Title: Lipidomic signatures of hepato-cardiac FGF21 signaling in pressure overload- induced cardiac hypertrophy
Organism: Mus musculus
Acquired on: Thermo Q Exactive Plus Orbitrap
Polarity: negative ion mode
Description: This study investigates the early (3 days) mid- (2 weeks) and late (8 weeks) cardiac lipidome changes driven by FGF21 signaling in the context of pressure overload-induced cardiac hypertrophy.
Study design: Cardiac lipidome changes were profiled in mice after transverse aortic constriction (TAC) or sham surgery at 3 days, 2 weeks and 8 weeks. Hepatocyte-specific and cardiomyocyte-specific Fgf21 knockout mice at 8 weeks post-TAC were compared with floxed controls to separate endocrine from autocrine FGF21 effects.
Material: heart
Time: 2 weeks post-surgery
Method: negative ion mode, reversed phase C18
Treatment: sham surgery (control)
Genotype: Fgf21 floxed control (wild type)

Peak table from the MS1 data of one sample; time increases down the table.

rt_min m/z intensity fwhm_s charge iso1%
5.35 865.5363 7.8e4 11 - -
5.35 657.0566 6.7e4 24 - -
5.35 531.0272 6.7e4 48 - -
5.36 340.8600 1.9e5 17 - -
5.36 828.5193 1.8e5 8 - -
5.36 547.0583 7.8e4 63 - -
5.36 190.8874 7.6e4 37 - -
5.36 928.5118 7.2e4 9 - -
5.36 473.0051 7.1e4 28 - -
5.36 493.0497 6.6e4 30 - -
5.37 815.5443 1.9e5 8 - -
5.37 305.0232 1.2e5 28 - -
5.37 569.0242 8.7e4 38 - -
5.37 201.9400 8.2e4 14 - -
5.37 559.0411 8.1e4 41 - -
5.37 507.0283 7.5e4 66 - -
5.37 866.5308 7.1e4 6 - -
5.37 491.0341 6.8e4 34 - -
5.37 224.9979 6.7e4 94 - -
5.37 271.0013 6.5e4 47 - -
5.38 173.9250 2.0e5 9 - -
5.38 451.0391 1.0e5 71 - -
5.38 277.0107 7.0e4 35 - -
5.38 990.5442 6.7e4 11 - -
5.38 647.0529 6.5e4 10 - -
5.40 864.5329 1.6e5 11 - -
5.40 156.8936 1.1e5 11 - -
5.40 234.9996 1.1e5 51 - -
5.40 321.0181 1.0e5 14 - -
5.40 829.5234 1.0e5 8 - -
5.40 365.0248 9.4e4 63 - -
5.40 509.0244 8.6e4 70 - -
5.40 257.0052 8.3e4 102 - -
5.40 198.9410 7.8e4 34 - -
5.40 505.0119 7.7e4 70 - -
5.40 842.5351 7.7e4 7 - -
5.40 483.0090 7.6e4 45 - -
5.40 164.8943 7.5e4 27 - -
5.40 154.9913 7.5e4 79 - -
5.40 358.9956 7.4e4 58 - -
5.40 171.0063 7.2e4 82 - -
5.40 244.9852 6.8e4 67 - -
5.41 814.5404 3.8e5 9 - -
5.41 170.9863 1.7e5 106 - -
5.41 341.0043 1.4e5 87 - -
5.41 487.0206 1.1e5 74 - -
5.41 421.0120 9.6e4 27 - -
5.41 497.0247 9.4e4 38 - -
5.41 891.5510 8.7e4 11 - -
5.41 389.0061 8.1e4 83 - -
5.41 230.9882 8.0e4 16 - -
5.41 643.0409 8.0e4 41 - -
5.41 245.0037 7.7e4 9 - -
5.41 208.9836 7.5e4 100 - -
5.41 169.0070 6.8e4 27 - -
5.41 348.9935 6.7e4 43 - -
5.41 313.0122 6.6e4 53 - -
5.41 481.0300 6.4e4 55 - -
5.42 1022.4925 2.7e5 13 - -
5.42 1025.4945 1.6e5 13 - -
5.42 405.0172 1.3e5 61 - -
5.42 214.9931 1.2e5 33 - -
5.42 195.0064 9.2e4 16 - -
5.42 331.0030 8.4e4 43 - -
5.42 204.9886 8.3e4 24 - -
5.42 451.0028 7.8e4 101 - -
5.42 725.0440 7.6e4 9 - -
5.42 757.0509 7.1e4 10 - -
5.42 852.5762 7.1e4 9 - -
5.42 345.0186 7.0e4 9 - -
5.42 679.0588 6.7e4 21 - -
5.42 529.0115 6.4e4 4 - -
5.42 236.9953 6.4e4 96 - -
5.43 988.5388 2.6e5 12 1 77
5.43 942.5492 1.8e5 14 - -
5.43 187.9772 1.2e5 15 - -
5.43 910.4247 1.2e5 8 - -
5.43 397.0310 9.0e4 67 - -
5.43 579.0281 8.3e4 34 - -
5.43 515.0519 6.9e4 85 - -
5.43 557.0254 6.9e4 83 - -
5.43 409.0113 6.6e4 6 - -
5.44 790.5040 1.8e5 9 1 52
5.44 337.0298 1.4e5 16 - -
5.44 959.4377 9.8e4 7 - -
5.44 401.0426 8.4e4 22 - -
5.44 453.0183 7.9e4 66 - -
5.44 281.0056 7.5e4 45 - -
5.44 260.9992 7.4e4 13 - -
5.44 379.0208 7.1e4 23 - -
5.44 335.0142 7.0e4 85 - -
5.44 385.0313 6.9e4 41 - -
5.45 551.0336 9.9e4 89 - -
5.45 583.0397 8.9e4 9 - -
5.45 245.0042 8.7e4 15 - -
5.45 625.0500 8.4e4 68 - -
5.45 332.9985 8.0e4 57 - -
5.45 395.0154 7.3e4 43 - -
5.45 185.0021 7.1e4 109 - -
5.45 359.0145 7.0e4 15 - -
5.45 485.0248 6.6e4 52 - -
5.45 701.0629 6.4e4 5 - -
5.46 909.4222 2.4e5 7 - -
5.46 291.0075 1.6e5 45 - -
5.46 479.0339 8.7e4 65 - -
5.46 385.0115 8.0e4 53 - -
5.46 627.0464 7.3e4 7 - -
5.46 533.0426 7.1e4 35 - -
5.46 499.0211 7.0e4 96 - -
5.46 355.0027 7.0e4 4 - -
5.46 591.0283 7.0e4 15 - -
5.46 908.4235 6.5e4 8 - -
5.46 860.4188 6.4e4 9 - -
5.47 218.9880 1.7e5 10 - -
5.47 369.0360 1.2e5 15 - -
5.47 835.5265 1.1e5 7 - -
5.47 401.0059 1.0e5 19 - -
5.47 367.0041 6.8e4 92 - -
5.47 605.0439 6.8e4 70 - -
5.48 259.0011 1.6e5 96 - -
5.48 223.0194 7.9e4 25 - -
5.49 241.0103 1.7e5 83 - -
5.49 615.0463 8.4e4 84 - -
5.49 264.9910 8.3e4 41 - -
5.49 230.9882 7.7e4 10 - -
5.49 483.0456 7.3e4 59 - -
5.51 287.0126 7.3e4 67 - -
5.51 435.0079 6.9e4 93 - -
5.52 341.8579 3.0e5 16 - -
5.52 323.0139 1.4e5 86 - -
5.52 465.0181 1.1e5 61 - -
5.52 314.8610 1.1e5 14 - -
5.52 501.0363 9.6e4 39 - -
5.52 806.5356 9.0e4 15 - -
5.52 303.0076 7.5e4 62 - -
5.52 909.5510 7.2e4 16 - -
5.52 284.9971 7.0e4 107 - -
5.54 343.8533 1.5e5 14 - -
5.54 298.8657 6.7e4 14 - -
5.55 359.8462 1.1e5 11 - -
5.55 331.8293 7.1e4 11 - -
5.56 332.8273 1.6e5 12 - -
5.56 226.9944 1.4e5 105 - -
5.56 748.5143 8.1e4 11 1 45
5.56 427.0214 6.7e4 47 - -
5.56 358.8484 6.7e4 11 - -
5.58 782.4987 2.1e5 10 1 39
5.58 287.9038 1.3e5 12 - -
5.58 229.8612 8.2e4 12 - -
5.59 212.9973 1.1e5 22 - -
5.60 210.9160 8.1e4 10 - -
5.61 765.5774 2.9e5 7 1 32
5.61 215.8453 2.9e5 12 - -
5.62 527.0154 6.5e4 36 - -
5.63 199.8502 2.4e5 9 - -
5.63 301.9559 1.3e5 12 - -
5.63 455.0143 8.9e4 84 - -
5.63 816.5206 6.8e4 15 - -
5.65 710.4777 1.5e5 9 1 42
5.65 445.0318 8.4e4 22 - -
5.65 216.8455 8.1e4 10 - -
5.65 985.4760 7.6e4 6 - -
5.65 401.8813 7.5e4 8 - -
5.65 195.0065 6.6e4 20 - -
5.66 198.8635 2.8e5 10 - -
5.66 259.9010 2.0e5 11 - -
5.66 202.8564 1.3e5 12 - -
5.66 720.4912 1.1e5 15 - -
5.66 256.9064 9.1e4 10 - -
5.66 878.5929 8.7e4 6 - -
5.66 180.9907 8.3e4 86 - -
5.67 808.5146 1.8e5 11 1 49
5.67 832.5506 9.5e4 9 - -
5.67 895.5353 7.1e4 7 - -
5.67 336.9935 6.8e4 56 - -
5.68 327.0078 7.4e4 46 - -
5.69 924.5774 8.6e4 6 1 71
5.69 1083.3681 7.4e4 13 - -
5.69 435.0276 7.0e4 83 - -
5.69 193.0861 7.0e4 55 - -
5.70 220.8867 1.7e5 8 - -
5.70 222.8838 1.1e5 5 - -
5.70 245.0040 8.4e4 5 - -
5.70 565.0124 6.9e4 76 - -
5.71 937.4433 2.1e5 11 - -
5.71 925.4087 1.5e5 11 - -
5.71 1084.3671 8.8e4 13 1 72
5.71 431.0163 8.6e4 57 - -
5.71 413.0257 6.6e4 26 - -
5.71 791.5069 6.5e4 19 - -
5.72 431.0329 6.6e4 46 - -
5.73 934.4401 3.6e5 10 - -
5.73 673.0515 8.1e4 5 - -
5.73 230.9880 7.9e4 9 - -
5.73 481.0132 7.3e4 60 - -
5.74 764.5241 1.5e5 11 1 43
5.74 808.5510 1.5e5 10 1 44
5.74 231.0048 8.7e4 32 - -
5.74 286.9962 8.0e4 9 - -
5.74 758.4989 7.2e4 20 - -
5.74 367.0205 6.9e4 58 - -
5.75 854.4960 1.7e5 9 1 74
5.75 218.9879 1.5e5 14 - -
5.75 577.0320 8.8e4 18 - -
5.76 920.4404 9.9e4 11 1 61
5.76 756.4976 8.5e4 4 - -
5.76 509.0439 7.0e4 17 - -
5.76 597.0189 6.8e4 65 - -
5.76 573.0203 6.6e4 10 - -
5.78 999.4906 1.3e5 10 1 59
5.78 339.0087 1.2e5 75 - -
5.78 519.0271 8.5e4 75 - -
5.78 595.0228 7.1e4 40 - -
5.78 659.0356 7.0e4 19 - -
5.78 344.9984 6.9e4 40 - -
5.78 525.0191 6.4e4 47 - -
5.79 547.0215 1.1e5 3 - -
5.79 800.5253 8.5e4 4 - -
5.79 421.0125 7.7e4 5 - -
5.79 395.0153 7.6e4 22 - -
5.79 527.0347 6.7e4 54 - -
5.80 186.9978 1.1e5 70 - -
5.80 205.0086 9.7e4 117 - -
5.80 399.0100 9.1e4 46 - -
5.80 973.4744 8.3e4 10 - -
5.80 245.0040 8.0e4 4 - -
5.80 926.4114 6.9e4 11 - -
5.80 635.0539 6.8e4 9 - -
5.81 347.0143 7.0e4 15 - -
5.81 271.0212 6.8e4 27 - -
5.82 391.0022 9.3e4 16 - -
5.82 964.5383 8.9e4 8 - -
5.82 549.0179 7.6e4 22 - -
5.82 363.0095 6.9e4 72 - -
5.82 641.0448 6.5e4 46 - -
5.83 795.5188 2.2e5 9 1 53
5.83 744.4983 1.8e5 9 - -
5.83 848.5381 1.5e5 9 - -
5.83 415.0215 1.3e5 6 - -
5.83 281.0057 8.2e4 36 - -
5.83 307.0025 7.5e4 105 - -
5.83 358.9957 7.4e4 33 - -
5.83 413.0060 7.4e4 88 - -
5.83 252.9905 6.7e4 79 - -
5.84 885.4221 1.2e5 6 - -
5.84 998.4920 8.8e4 11 - -
5.84 403.0215 7.7e4 9 - -
5.84 417.0173 7.6e4 92 - -
5.87 686.4776 2.0e5 9 1 42
5.87 212.9972 9.4e4 8 - -
5.87 381.0196 6.7e4 24 - -
5.88 946.4555 8.3e4 9 1 61
5.88 459.0279 8.1e4 78 - -
5.88 336.9935 7.9e4 32 - -
5.89 859.5355 1.7e5 8 - -
5.89 834.5667 1.2e5 17 1 54
5.90 331.0029 6.5e4 40 - -
5.90 537.0181 6.5e4 83 - -
5.91 892.5479 2.6e5 6 1 60
5.91 778.5697 2.3e5 7 1 35
5.91 373.0110 1.4e5 86 - -
5.91 182.9864 9.1e4 23 - -
5.91 303.0076 7.8e4 24 - -
5.93 784.5144 1.0e5 14 - -
5.93 860.5393 8.1e4 10 - -
5.93 593.0439 7.4e4 38 - -
5.93 559.0217 6.4e4 30 - -
5.94 198.8635 2.3e5 8 - -
5.94 215.8453 2.1e5 9 - -
5.94 259.9010 1.7e5 7 - -
5.94 199.8502 1.6e5 8 - -
5.94 202.8564 1.3e5 8 - -
5.94 301.9559 1.1e5 7 - -
5.94 173.9251 1.1e5 32 - -
5.94 429.0371 8.5e4 63 - -
5.95 256.9064 9.3e4 8 - -
5.95 445.0122 7.8e4 31 - -
5.96 245.0042 8.8e4 15 - -
5.97 790.5398 1.8e5 10 1 63
5.97 423.0083 9.8e4 81 - -
5.97 320.9982 7.8e4 111 - -
5.97 255.0062 6.8e4 73 - -
5.97 229.8612 6.6e4 8 - -
5.97 397.0113 6.5e4 30 - -
5.97 379.0208 6.4e4 30 - -
5.98 212.9972 1.1e5 8 - -
5.98 762.5298 8.1e4 11 - -
5.99 845.4286 2.7e5 8 1 48
5.99 319.0026 9.0e4 105 - -
5.99 230.9879 8.1e4 10 - -
6.00 371.0152 1.0e5 65 - -
6.00 433.0119 9.9e4 76 - -
6.01 220.8868 1.8e5 4 - -
6.01 222.8838 9.7e4 4 - -
6.01 647.0529 7.6e4 49 - -
6.02 767.5442 7.5e4 8 - -
6.03 940.5385 1.5e5 11 1 72
6.03 894.5496 1.2e5 11 - -
6.05 276.9916 6.7e4 38 - -
6.06 974.4926 1.5e5 12 - -
6.06 816.5337 8.4e4 10 - -
6.07 975.4911 3.5e5 10 1 70
6.07 766.5402 1.4e5 10 - -
6.07 563.0335 7.4e4 71 - -
6.09 871.5355 3.1e5 9 1 54
6.09 230.9880 7.7e4 8 - -
6.09 836.5238 7.2e4 7 - -
6.09 643.0410 6.9e4 20 - -
6.09 274.9960 6.9e4 83 - -
6.10 355.0203 1.6e5 94 - -
6.10 861.4226 9.8e4 9 - -
6.10 885.5511 8.8e4 6 1 53
6.11 245.0041 9.1e4 7 - -
6.14 789.5776 1.1e5 8 - -
6.15 796.5148 1.8e5 11 1 50
6.16 832.5513 8.4e4 10 1 53
6.16 230.9881 8.0e4 8 - -
6.18 808.5148 2.0e5 13 - -
6.18 229.8612 8.7e4 12 - -
6.19 212.9972 9.3e4 10 - -
6.19 541.0311 6.6e4 80 - -
6.19 221.0037 6.6e4 100 - -
6.19 790.5810 6.5e4 7 - -
6.20 877.5808 2.4e5 10 1 38
6.20 961.4536 7.3e4 8 - -
6.20 449.0237 6.8e4 31 - -
6.20 784.5511 8.0e4 8 - -
6.20 344.9983 6.8e4 6 - -
6.22 262.9951 9.3e4 53 - -
6.22 183.8551 7.7e4 7 - -
6.23 199.8502 2.6e5 11 - -
6.23 491.3420 1.5e5 5 - -
6.23 192.9884 1.1e5 72 - -
6.23 245.0037 9.9e4 5 - -
6.23 927.5971 7.2e4 9 - -
6.24 860.5828 2.2e5 9 1 62
6.24 265.0107 9.6e4 127 - -
6.24 483.0091 7.9e4 35 - -
6.24 539.0350 6.9e4 84 - -
6.25 215.8453 3.6e5 12 - -
6.25 287.9039 1.5e5 11 - -
6.25 537.3295 1.3e5 5 - -
6.25 401.8813 1.2e5 8 - -
6.25 219.8323 9.0e4 10 - -
6.25 216.8455 8.8e4 11 - -
6.25 381.0197 7.0e4 21 - -
6.25 213.9104 6.5e4 12 - -
6.26 926.5937 1.5e5 7 - -
6.26 359.8462 1.4e5 14 - -
6.27 218.9880 1.4e5 36 - -
6.27 243.9135 8.1e4 12 - -
6.27 349.0136 7.8e4 63 - -
6.28 202.8564 3.0e5 9 - -
6.28 301.9559 1.9e5 11 - -
6.28 256.9064 1.5e5 11 - -
6.28 260.8992 8.0e4 9 - -
6.28 243.9530 7.3e4 11 - -
6.28 349.8173 6.5e4 10 - -
6.30 358.8485 7.7e4 13 - -
6.31 156.9798 3.8e5 5 - -
6.31 710.4680 3.6e5 5 1 50
6.31 332.8274 2.3e5 14 - -
6.31 922.4570 2.2e5 4 1 46
6.31 871.4447 2.1e5 4 1 47
6.31 161.9124 1.8e5 6 - -
6.31 585.1988 1.4e5 4 - -
6.31 196.9006 1.3e5 4 - -
6.31 157.8998 1.1e5 8 - -
6.31 356.9081 1.0e5 7 - -
6.31 331.8295 9.8e4 6 - -
6.31 392.8388 9.5e4 5 - -
6.31 495.0287 7.0e4 82 - -
6.33 874.4343 3.2e5 6 - -
6.33 343.8534 2.9e5 4 - -
6.33 340.8601 2.5e5 6 - -
6.33 838.5614 2.3e5 15 1 50
6.33 613.4803 2.1e5 4 - -
6.33 473.2831 1.9e5 8 - -
6.33 314.8610 1.8e5 10 - -
6.33 866.5928 1.8e5 6 1 51
6.33 820.5509 1.7e5 8 1 49
6.33 298.8657 1.5e5 5 - -
6.33 297.1628 1.4e5 8 - -
6.33 313.8631 9.3e4 5 - -
6.33 270.8708 8.1e4 14 - -
6.35 800.5247 3.6e5 7 1 51
6.35 325.1849 3.5e5 7 1 23
6.35 923.4381 3.4e5 5 - -
6.35 311.1692 3.2e5 5 - -
6.35 847.5344 3.0e5 7 1 34
6.35 904.4455 2.9e5 5 - -
6.35 796.5132 2.4e5 5 - -
6.35 846.5300 2.3e5 7 - -
6.35 760.4926 2.2e5 7 - -
6.35 795.5192 2.1e5 6 - -
6.35 896.4960 1.9e5 8 - -
6.35 820.5149 1.9e5 7 - -
6.35 531.2381 1.8e5 7 - -
6.35 339.2005 1.8e5 5 - -
6.35 887.4378 1.7e5 6 - -
